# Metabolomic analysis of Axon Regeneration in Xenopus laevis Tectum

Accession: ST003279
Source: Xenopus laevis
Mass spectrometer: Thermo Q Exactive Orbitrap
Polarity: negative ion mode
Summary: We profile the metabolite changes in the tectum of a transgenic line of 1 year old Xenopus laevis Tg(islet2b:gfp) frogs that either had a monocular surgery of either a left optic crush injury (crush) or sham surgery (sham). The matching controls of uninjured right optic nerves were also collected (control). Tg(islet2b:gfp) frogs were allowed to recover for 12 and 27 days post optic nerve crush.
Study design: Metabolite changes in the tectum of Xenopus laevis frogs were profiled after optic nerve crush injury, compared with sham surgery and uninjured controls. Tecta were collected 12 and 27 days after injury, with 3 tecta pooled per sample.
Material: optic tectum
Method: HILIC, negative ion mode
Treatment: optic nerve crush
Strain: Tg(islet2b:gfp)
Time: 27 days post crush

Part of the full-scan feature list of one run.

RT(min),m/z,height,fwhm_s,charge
4.11,227.016,2.1e4,4,-
4.11,129.993,2.1e4,6,-
4.11,259.816,1.7e4,5,-
4.11,179.902,1.5e4,7,-
4.11,131.990,1.5e4,5,-
4.11,169.873,1.4e4,6,-
4.11,174.955,1.1e4,7,-
4.11,316.948,9.9e3,8,-
4.11,126.880,9.7e3,7,-
4.11,182.896,9.1e3,7,-
4.11,171.870,9.1e3,6,-
4.11,196.811,8.7e3,4,-
4.11,231.932,7.8e3,6,-
4.11,219.855,7.4e3,5,-
4.11,229.013,7.0e3,4,-
4.11,273.005,6.9e3,7,-
4.11,136.909,6.8e3,7,-
4.11,204.944,6.7e3,7,-
4.11,384.936,5.8e3,7,-
4.11,237.045,5.8e3,7,-
4.11,145.941,5.0e3,9,-
4.11,256.822,4.8e3,8,-
4.11,174.864,4.5e3,10,-
4.11,192.928,4.0e3,10,-
4.11,148.949,3.8e3,10,-
4.11,238.858,3.7e3,10,-
4.11,104.953,3.3e3,8,-
4.11,452.923,3.3e3,12,-
4.11,133.988,3.3e3,5,-
4.11,248.887,3.1e3,20,-
4.11,197.812,3.0e3,8,-
4.11,112.986,2.4e3,8,-
4.11,179.841,2.4e3,6,-
4.11,261.813,2.4e3,14,-
4.11,87.720,2.1e3,5,-
4.11,156.056,2.1e3,7,-
4.11,173.867,1.9e3,8,-
4.11,140.022,1.8e3,5,-
4.11,159.859,1.5e3,8,-
4.13,82.971,2.4e4,8,-
4.16,87.712,9.5e2,10,-
4.18,82.953,1.3e4,5,-
4.18,219.855,1.2e4,3,-
4.18,221.852,1.1e4,3,-
4.18,203.844,4.2e3,5,-
4.18,177.844,2.7e3,5,-
4.18,87.721,6.4e2,8,-
4.20,193.815,3.1e4,4,-
4.20,161.841,2.6e4,4,-
4.20,129.993,2.5e4,3,-
4.20,227.016,2.1e4,4,-
4.20,159.844,1.9e4,4,-
4.20,248.961,1.7e4,4,-
4.20,190.928,1.6e4,4,-
4.20,209.833,1.5e4,5,-
4.20,131.990,1.5e4,4,-
4.20,259.816,1.4e4,4,-
4.20,128.959,1.3e4,4,-
4.20,137.008,8.3e3,4,-
4.20,229.013,5.3e3,4,-
4.20,164.927,4.8e3,4,-
4.20,264.935,4.2e3,4,-
4.20,165.836,4.0e3,5,-
4.20,170.943,3.8e3,5,-
4.20,196.946,3.8e3,4,-
4.20,161.849,3.8e3,8,-
4.20,238.932,3.5e3,15,-
4.20,384.936,3.5e3,4,-
4.20,258.819,3.3e3,14,-
4.20,157.862,2.9e3,18,-
4.20,164.839,2.7e3,6,-
4.20,87.716,2.6e3,6,-
4.20,108.901,2.4e3,10,-
4.20,163.846,2.1e3,9,-
4.20,138.920,1.9e3,7,-
4.22,102.956,8.4e3,5,-
4.27,92.927,8.6e3,5,-
4.27,84.950,6.5e3,5,-
4.27,94.924,6.0e3,6,-
4.27,72.942,1.8e3,12,-
4.27,87.720,1.7e3,12,-
4.29,129.993,1.7e4,6,-
4.30,255.822,3.6e4,5,-
4.30,193.815,2.6e4,4,-
4.30,180.972,2.3e4,4,-
4.30,163.839,1.7e4,5,-
4.30,259.816,1.3e4,5,-
4.30,221.852,1.2e4,4,-
4.30,219.855,9.6e3,5,-
4.30,174.045,7.2e3,5,-
4.30,164.839,2.9e3,5,-
4.30,568.268,1.6e3,5,-
4.30,219.097,1.1e3,4,-
4.30,70.618,5.7e2,6,-
4.30,94.046,5.4e2,12,-
4.32,789.435,2.2e3,19,-
4.34,87.716,1.8e3,21,-
4.43,92.006,2.2e4,4,-
4.43,193.815,2.1e4,5,-
4.43,218.093,1.2e4,6,-
4.43,92.927,1.1e4,4,-
4.43,180.899,9.6e3,5,-
4.43,194.103,9.2e3,7,-
4.43,176.042,8.4e3,7,-
4.43,94.924,7.5e3,6,-
4.43,93.007,7.0e3,5,-
4.43,137.008,6.1e3,8,-
4.43,84.950,5.0e3,6,-
4.43,256.050,3.4e3,7,-
4.43,269.071,1.9e3,6,-
4.43,287.084,1.1e3,6,-
4.44,174.045,1.5e4,6,-
4.44,184.074,8.1e3,6,-
4.44,196.947,3.0e3,7,-
4.46,161.841,2.9e4,6,-
4.46,134.864,2.6e4,4,-
4.46,159.844,1.8e4,7,-
4.46,180.972,1.7e4,5,-
4.46,259.816,1.5e4,5,-
4.46,163.839,1.5e4,5,-
4.46,190.928,1.4e4,4,-
4.46,136.862,1.4e4,5,-
4.46,189.931,1.0e4,5,-
4.46,219.855,9.9e3,7,-
4.46,128.959,9.4e3,6,-
4.46,221.852,8.7e3,5,-
4.46,316.948,7.0e3,7,-
4.46,187.860,6.6e3,6,-
4.46,231.932,4.7e3,7,-
4.46,170.944,4.4e3,7,-
4.46,136.909,3.2e3,6,-
4.46,146.938,3.0e3,6,-
4.46,186.071,2.9e3,14,-
4.46,261.813,2.9e3,5,-
4.46,154.898,2.2e3,5,-
4.46,204.944,2.0e3,6,-
4.46,156.895,1.7e3,9,-
4.46,166.924,1.5e3,5,-
4.46,148.949,1.4e3,12,-
4.46,168.875,1.4e3,12,-
4.46,499.724,1.3e3,5,-
4.46,258.047,9.7e2,10,-
4.48,87.719,1.4e3,13,-
4.50,789.451,1.5e3,18,-
4.55,159.844,2.8e4,5,-
4.55,170.870,2.8e4,6,-
4.55,190.928,2.8e4,5,-
4.55,259.816,2.4e4,5,-
4.55,166.832,2.3e4,5,-
4.55,209.833,2.2e4,5,-
4.55,163.839,2.2e4,5,-
4.55,248.961,2.1e4,5,-
4.55,180.899,2.0e4,6,-
4.55,221.852,1.9e4,4,-
4.55,174.045,1.9e4,6,-
4.55,136.862,1.9e4,4,-
4.55,172.867,1.8e4,6,-
4.55,219.855,1.8e4,4,-
4.55,128.959,1.5e4,6,-
4.55,218.093,1.5e4,5,-
4.55,174.955,1.4e4,6,-
4.55,189.931,1.3e4,5,-
4.55,137.008,1.1e4,4,-
4.55,176.042,1.1e4,7,-
4.55,194.103,1.0e4,5,-
4.55,179.902,1.0e4,6,-
4.55,171.870,8.8e3,6,-
4.55,316.948,8.6e3,5,-
4.55,184.074,8.1e3,8,-
4.55,189.858,7.4e3,6,-
4.55,182.896,6.4e3,6,-
4.55,126.880,6.0e3,4,-
4.55,170.944,5.9e3,6,-
4.55,136.861,5.9e3,5,-
4.55,203.799,5.8e3,6,-
4.55,196.947,5.1e3,5,-
4.55,238.932,4.9e3,7,-
4.55,384.936,4.6e3,4,-
4.55,181.899,4.5e3,5,-
4.55,253.827,4.0e3,7,-
4.55,203.844,3.9e3,6,-
4.55,158.978,3.5e3,4,-
4.55,421.227,3.4e3,6,-
4.55,108.901,3.3e3,5,-
4.55,119.946,3.3e3,6,-
4.55,70.945,3.0e3,7,-
4.55,211.831,2.7e3,12,-
4.55,217.865,2.5e3,8,-
4.55,114.989,2.5e3,7,-
4.55,129.975,2.4e3,5,-
4.55,219.845,2.3e3,9,-
4.55,568.269,2.1e3,12,-
4.55,148.007,2.1e3,5,-
4.55,184.886,2.0e3,24,-
4.55,262.976,1.8e3,9,-
4.55,306.919,1.7e3,10,-
4.55,87.717,1.7e3,6,-
4.57,91.876,1.2e3,68,-
4.58,82.953,1.3e4,6,-
4.58,102.956,1.0e4,7,-
